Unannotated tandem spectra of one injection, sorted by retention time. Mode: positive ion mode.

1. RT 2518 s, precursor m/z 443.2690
387.244	100
425.417	10
388.170	3
331.162	3
424.487	2
426.451	2
385.372	1
171.163	1

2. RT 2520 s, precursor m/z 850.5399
832.779	100
763.647	96
765.659	55
791.689	53
286.939	38
814.839	31
665.690	29
566.321	26
667.738	21
790.639	20
807.759	20
672.856	18
833.579	15
792.691	15
568.337	13
815.823	13
818.701	13
705.707	12
567.473	10
820.288	10
806.782	10
704.604	10
455.544	9
629.041	9
462.362	9
645.947	8
738.790	8
574.591	8

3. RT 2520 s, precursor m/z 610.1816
355.069	100
285.008	40
221.083	28
299.061	26
239.094	20
149.044	19
281.050	13
400.983	12
415.035	11
418.994	11
167.055	8
344.975	7
225.042	3
373.079	2
268.978	2
359.028	1
489.051	1
339.037	1
266.997	1

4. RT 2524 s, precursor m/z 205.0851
149.155	100
163.113	40
164.047	11
147.070	8
148.171	8
81.082	8
109.108	6
145.131	6
169.222	6
130.157	6
149.806	5
104.096	2
203.226	1

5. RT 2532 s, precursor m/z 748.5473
184.036	100
227.163	98
731.634	41
730.731	24
255.227	4
689.542	4
496.517	4
607.675	4
650.640	3
663.240	3
386.321	3
705.642	2
390.389	2
510.445	2
690.597	2
716.112	2
388.345	2
228.110	2
199.181	1
704.424	1
436.443	1
522.553	1
565.535	1
688.651	1
531.561	1
729.699	1
663.933	1
636.615	1

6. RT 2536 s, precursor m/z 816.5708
798.671	100
631.724	81
461.253	76
462.301	58
782.717	37
488.312	27
780.703	19
435.218	18
799.719	15
184.045	14
436.340	12
487.374	12
480.370	10
756.640	7
772.825	6
757.668	6
479.368	6
463.356	5
696.715	5
675.834	5
662.623	4
702.616	4
773.708	4
514.468	4
453.308	4
783.546	3
744.623	3
731.919	3

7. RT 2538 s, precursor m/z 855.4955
282.988	100
595.541	94
573.585	34
613.580	8
770.564	7
670.706	6
837.649	3
575.421	3
596.268	3
795.704	2
265.021	2
601.317	2
283.855	2
796.663	2
838.598	2
619.382	2
501.259	2
797.758	1
757.719	1
439.304	1
203.015	1

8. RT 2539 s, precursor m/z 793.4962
457.301	100
483.324	35
431.295	20
775.719	11
359.286	6
337.391	4
458.184	2
455.376	2
385.406	2
439.369	1

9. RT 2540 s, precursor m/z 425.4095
407.427	100
408.370	26
365.247	17
369.333	15
389.361	10
397.437	9
366.319	8
351.327	6
267.313	6
141.091	5
323.355	5
367.372	5
383.290	4
281.350	4
347.330	4
396.476	4
393.421	3
379.316	3
251.261	3
353.379	3
257.252	3
295.184	3
331.365	2
309.264	2
368.447	2
313.214	2
381.223	2
363.353	2

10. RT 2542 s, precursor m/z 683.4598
500.442	100
624.435	44
370.402	24
314.340	23
146.981	10
155.009	8
311.296	7
264.269	6
511.223	6
341.772	6
96.075	5
206.840	5
270.048	5
298.834	5
197.768	5
286.312	5
559.424	5
215.779	5
471.265	5
117.044	5
367.651	5
346.223	5
431.938	5
208.164	5
313.170	4

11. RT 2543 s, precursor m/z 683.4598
624.520	100
666.395	22
665.437	18
625.514	12
623.298	10
609.490	4
585.561	4
627.530	4
559.595	3
664.158	3
537.539	3
563.483	3
552.800	3
637.695	3
567.586	3
429.194	3
674.663	2
505.354	2
312.335	2
647.353	2
639.543	2
650.039	2
502.467	2
547.571	2
355.134	2
667.206	2
562.470	2
367.201	2

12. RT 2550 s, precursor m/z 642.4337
625.506	100
519.451	84
501.396	37
624.770	13
413.331	12
607.344	7
518.799	6
626.485	2
373.306	2
557.317	2
584.496	2
520.538	1
517.670	1
623.801	1
630.699	1
582.387	1
309.359	1
608.017	1
544.730	1
586.567	1

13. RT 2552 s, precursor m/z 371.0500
329.009	100
355.095	87
300.354	40
353.314	35
195.042	22
295.064	14
259.190	14
311.151	12
301.291	11
203.159	5
269.016	5
315.316	5
268.318	4
241.248	4
129.028	3
133.070	3
147.057	3
189.133	3
313.206	3
287.149	2
237.163	2
312.260	2
273.292	2
298.352	2
310.378	2
161.098	2
253.051	2
329.743	2

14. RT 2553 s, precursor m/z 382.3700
354.406	100
323.364	15
364.384	13
365.422	2
324.360	2
355.318	2
346.339	1
340.330	1

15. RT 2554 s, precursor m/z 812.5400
627.669	100
725.674	67
794.649	61
207.996	58
605.663	54
753.463	45
714.724	31
795.703	24
184.086	17
754.562	15
671.685	10
629.484	10
433.314	9
776.646	9
749.765	8
735.670	8
778.603	7
610.542	7
769.697	7
726.667	7
475.422	6
727.764	6
611.613	5
607.652	5
722.734	5
738.665	4
689.670	4
641.700	4

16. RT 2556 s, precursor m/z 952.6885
255.193	100
227.163	65
935.736	16
934.630	3
487.380	3
515.381	2
255.987	2
559.444	2
227.925	2
867.608	2
790.671	2
387.325	2
531.515	1
359.222	1
753.660	1

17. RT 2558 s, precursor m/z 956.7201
255.272	100
227.250	64
939.878	8
387.395	4
299.250	4
359.341	3
271.240	3
256.272	3
938.858	2
315.323	1

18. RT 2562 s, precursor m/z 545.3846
527.520	100
528.506	34
526.586	26
487.441	24
509.607	19
489.414	17
485.388	14
471.384	13
499.406	12
500.424	12
503.346	10
501.413	10
517.616	10
445.367	9
515.583	9
405.389	8
457.516	8
482.854	8
306.304	8
425.408	7
429.253	6
504.017	6
486.261	6
264.290	6
461.004	6
317.276	6
433.373	6
483.477	6

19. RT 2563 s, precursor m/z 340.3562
284.304	100
296.324	21
280.312	20
322.351	19
323.341	9
312.376	4
294.270	4
97.084	3
298.355	3
267.103	2
254.275	2
283.299	2
297.362	2
111.144	2
281.334	2
198.076	2
253.207	2
270.329	1
265.314	1
149.163	1
222.166	1
178.162	1
242.170	1

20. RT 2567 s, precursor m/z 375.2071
375.207	100
319.145	72
263.082	17

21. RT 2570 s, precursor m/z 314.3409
296.378	100
297.428	6
71.165	2

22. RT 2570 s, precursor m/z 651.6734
326.340	100
184.073	53
539.251	15
185.075	9
595.311	9
328.340	4
409.081	4
266.098	4
186.040	4
154.057	3
236.880	3
242.976	3
224.921	3

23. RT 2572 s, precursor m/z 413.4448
301.140	100
189.015	27
413.445	18
171.004	15
302.143	14
310.311	13
366.371	10
395.407	7
148.927	7
327.339	6
245.153	6
162.005	6
147.937	5
216.111	5
111.044	5
106.900	5
119.091	5
210.192	5
200.793	5
185.046	5
397.717	5
130.048	5
305.847	4
284.278	4
106.080	4
97.989	4
148.105	4
109.890	4

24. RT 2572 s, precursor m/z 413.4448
366.446	100
395.427	99
301.280	47
396.438	30
269.310	20
357.340	19
245.194	16
287.263	14
343.364	12
367.422	11
255.264	9
273.317	8
129.117	8
352.429	8
355.361	8
371.406	7
377.318	6
328.371	6
327.290	6
378.210	6
329.164	6
302.178	6
259.319	5
311.248	5
258.241	4
227.123	4
369.358	4
171.190	4

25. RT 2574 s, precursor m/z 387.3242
201.129	100
173.065	12
219.126	12
243.189	9
369.356	6
217.179	5
201.950	5
331.222	3
370.454	3
149.197	2
205.218	2
378.430	2
233.223	2
187.095	1
191.202	1
203.204	1
368.433	1

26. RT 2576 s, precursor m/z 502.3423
390.218	100
334.155	30
446.281	12
278.093	3

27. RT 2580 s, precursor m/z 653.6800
327.359	100
328.378	51
326.356	48
255.217	11
283.306	5
227.247	5
636.349	3
635.337	2
329.237	2
256.192	1
621.577	1
595.596	1
597.626	1

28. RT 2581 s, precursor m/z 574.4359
487.369	100
556.536	56
311.237	55
339.310	43
337.354	41
319.308	35
557.562	34
555.589	29
312.254	27
340.420	26
518.491	25
237.266	23
263.236	23
542.625	22
149.135	16
338.356	15
320.301	14
461.378	14
462.407	12
135.063	12
245.254	11
489.069	11
516.428	11
335.278	10
515.476	10
189.228	9
517.522	9
235.034	8

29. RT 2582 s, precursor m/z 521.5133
503.538	100
504.441	30
485.595	13
463.446	13
461.430	12
210.161	10
465.501	8
227.244	6
409.438	6
265.191	6
393.268	5
377.425	4
279.263	4
228.207	4
479.322	4
505.343	4
462.383	4
137.090	4
433.417	4
391.408	3
449.824	3
149.135	3
179.208	3
379.373	3
467.542	3
264.266	3
447.720	3
406.658	3

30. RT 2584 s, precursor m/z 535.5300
519.137	100
503.144	40
479.324	31
517.473	22
281.030	22
475.467	7
499.549	4
527.136	4
519.906	4
489.483	3
477.523	3
423.297	3
299.136	3
491.592	2
363.329	1
473.270	1
415.208	1
451.390	1
488.583	1
459.725	1
507.364	1
490.438	1
137.139	1

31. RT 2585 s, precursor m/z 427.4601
371.283	100
409.387	76
269.172	48
221.143	26
233.142	26
315.319	21
410.394	15
287.238	14
185.151	7
129.018	6
343.139	6
369.387	6
391.408	5
297.281	5
217.219	5
325.318	4
273.278	4
385.390	4
353.219	4
245.195	4
329.325	4
301.276	3
339.266	3
239.137	3
299.247	2
165.103	2
189.147	2
298.330	2

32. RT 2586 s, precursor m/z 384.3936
337.282	100
103.109	68
255.269	59
310.346	58
342.359	43
354.803	33
340.360	30
312.308	26
175.106	22
297.199	21
368.122	20
272.231	18
296.310	17
338.371	16
282.205	13
153.095	12
260.978	10
336.105	6
327.349	5

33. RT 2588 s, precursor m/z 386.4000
201.127	100
386.399	20
173.095	14
219.137	6
177.090	3
243.173	2
187.110	2
326.339	1
325.330	1

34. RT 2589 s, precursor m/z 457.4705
439.404	100
440.364	49
401.350	46
359.399	39
325.323	34
399.469	25
337.290	25
397.190	21
271.340	14
398.170	13
331.363	12
247.222	12
415.410	12
413.310	12
373.297	11
219.253	10
229.277	9
135.111	9
336.032	9
402.408	8
381.424	7
383.346	7
335.369	6
438.455	6
427.996	6
360.355	6
352.726	5
382.684	5

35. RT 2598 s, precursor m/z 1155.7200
1113.879	100
1124.470	83
899.299	73
1031.348	52
925.653	50
1005.099	49
1039.974	47
1001.879	47
1138.006	44
1109.504	44
853.747	42
1078.310	42
1036.158	40
1067.894	40
967.711	37
1082.095	36
998.699	35
814.709	33
800.791	32
573.692	32
1070.723	28
578.092	28
829.862	26
917.843	25
1138.707	24
1053.647	24
1069.709	24
813.732	22

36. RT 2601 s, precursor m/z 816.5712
798.678	100
631.696	75
462.299	48
782.781	36
461.315	22
799.761	18
780.724	16
674.462	15
662.598	14
744.638	12
488.286	11
184.061	11
435.339	9
487.349	9
758.693	8
675.740	8
757.718	8
688.412	7
436.314	6
781.721	6
602.588	5
676.533	5
635.413	5
729.672	5
534.541	5
629.744	5
657.601	4
756.676	4

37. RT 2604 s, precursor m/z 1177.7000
886.610	100
885.608	40
884.605	15
1133.715	9
1177.703	7
724.558	3
1159.692	2
723.556	2
722.548	1

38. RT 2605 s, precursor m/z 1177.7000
886.765	100
885.806	44
884.857	16
1159.960	5
887.772	3
1134.011	2

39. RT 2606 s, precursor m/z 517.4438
405.361	100
363.361	18
502.495	13
406.016	5
445.465	5
251.205	2
499.496	2
461.373	1

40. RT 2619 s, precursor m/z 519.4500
406.393	100
407.385	87
364.382	29
503.513	23
405.399	20
504.520	19
365.378	13
363.374	11
446.460	8
447.462	5
501.487	5
252.227	3
251.295	3
408.406	3
463.441	2
502.608	2
445.512	2

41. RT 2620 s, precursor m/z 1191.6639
261.027	100
279.038	38
170.996	14
380.246	14
900.580	11
542.299	8
158.996	7
201.006	5
219.017	5
185.012	4
98.975	3
392.245	3
321.047	3
194.996	3
394.261	3
338.235	3
213.006	2
189.006	2
434.256	2
1147.696	2
558.456	2
231.017	1
124.990	1
143.001	1
243.017	1
452.265	1
320.223	1
110.975	1

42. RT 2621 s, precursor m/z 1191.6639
900.732	100
542.367	23
1173.801	14
780.669	7
882.742	5
662.472	3
380.309	2
1147.913	2
762.644	2
261.008	1
901.654	1
644.520	1
452.387	1
738.719	1

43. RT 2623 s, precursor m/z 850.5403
832.773	100
791.729	54
765.520	34
833.750	25
763.736	23
814.816	22
816.942	19
566.355	13
816.039	13
808.656	13
309.302	12
287.058	12
747.535	10
283.257	9
184.158	9
773.810	9
792.478	8
771.458	8
562.521	8
665.683	7
790.688	7
750.863	7
534.613	6
715.703	6
818.779	6
550.776	6
807.710	5
678.764	5

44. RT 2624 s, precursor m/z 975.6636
957.679	100
815.495	61
958.915	58
862.791	51
832.713	49
887.757	48
877.743	46
873.541	41
904.209	40
613.313	39
683.729	39
890.736	38
917.512	36
597.226	35
635.848	34
749.753	33
551.460	33
912.874	32
940.583	31
673.647	30
916.737	30
870.786	28
684.719	28
732.719	28
889.825	27
349.140	26
796.857	26
806.141	25

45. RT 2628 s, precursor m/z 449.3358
431.460	100
393.399	23
413.506	10
432.469	10
375.381	5
249.294	4
438.388	4
347.377	4
309.077	4
430.698	4
403.494	4
221.208	4
231.290	3
305.299	3
333.414	3
235.267	3
211.166	3
97.119	3
336.314	3
433.236	3
151.141	3
387.435	3
373.460	2
111.139	2
379.398	2
205.247	2
153.125	2
165.166	2

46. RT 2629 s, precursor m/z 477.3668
459.488	100
460.302	21
419.469	12
421.315	10
458.854	8
441.451	7
403.462	7
140.118	4
393.190	4
433.512	4
291.209	3
435.360	3
418.299	3
293.360	3
417.310	3
365.427	3
346.310	3
351.352	3
431.399	2
349.039	2
151.168	2
207.061	2
277.220	2
449.468	2
415.015	2
175.199	2
377.389	2
211.181	2

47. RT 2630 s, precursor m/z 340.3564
322.381	100
280.352	30
323.385	23
298.225	17
305.377	14
304.334	9
297.118	9
262.231	6
256.310	5
222.239	4
251.304	3
207.108	3
164.211	3
124.987	3
113.944	3
226.271	2
293.285	2
166.124	2
135.097	2
184.222	2
123.110	2
234.239	2
210.257	2
131.035	2
213.221	2
269.321	2

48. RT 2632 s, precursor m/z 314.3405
296.342	100
297.292	4

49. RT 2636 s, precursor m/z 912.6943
255.162	100
227.159	77
895.776	10
255.829	7
359.242	4
387.331	4
271.189	4
299.267	3
894.535	1

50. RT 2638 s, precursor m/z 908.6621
255.245	100
227.181	71
891.766	18
890.888	4
487.388	3
515.508	3
531.440	2
559.499	2
228.028	2
359.300	2
387.332	1
299.341	1
709.574	1

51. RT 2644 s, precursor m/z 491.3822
473.511	100
431.497	18
474.502	11
455.497	10
435.425	9
210.243	7
472.557	5
434.487	4
109.084	4
375.463	4
363.360	4
253.269	3
295.289	3
305.291	2
350.325	2
391.409	2
347.398	2
321.166	2
374.321	2
432.373	2
277.141	2
279.317	2
235.289	2
373.363	2
415.291	2
376.310	2
482.899	2
147.101	2

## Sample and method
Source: Homo sapiens
Mass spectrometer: LTQ Orbitrap Velos
Run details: treatment: icMERS-CoV infection; method: lipidomics LC-MS/MS positive mode, HSS T3 column, LTQ Orbitrap Velos; time: 24 h; material: primary human airway epithelial cells
Title: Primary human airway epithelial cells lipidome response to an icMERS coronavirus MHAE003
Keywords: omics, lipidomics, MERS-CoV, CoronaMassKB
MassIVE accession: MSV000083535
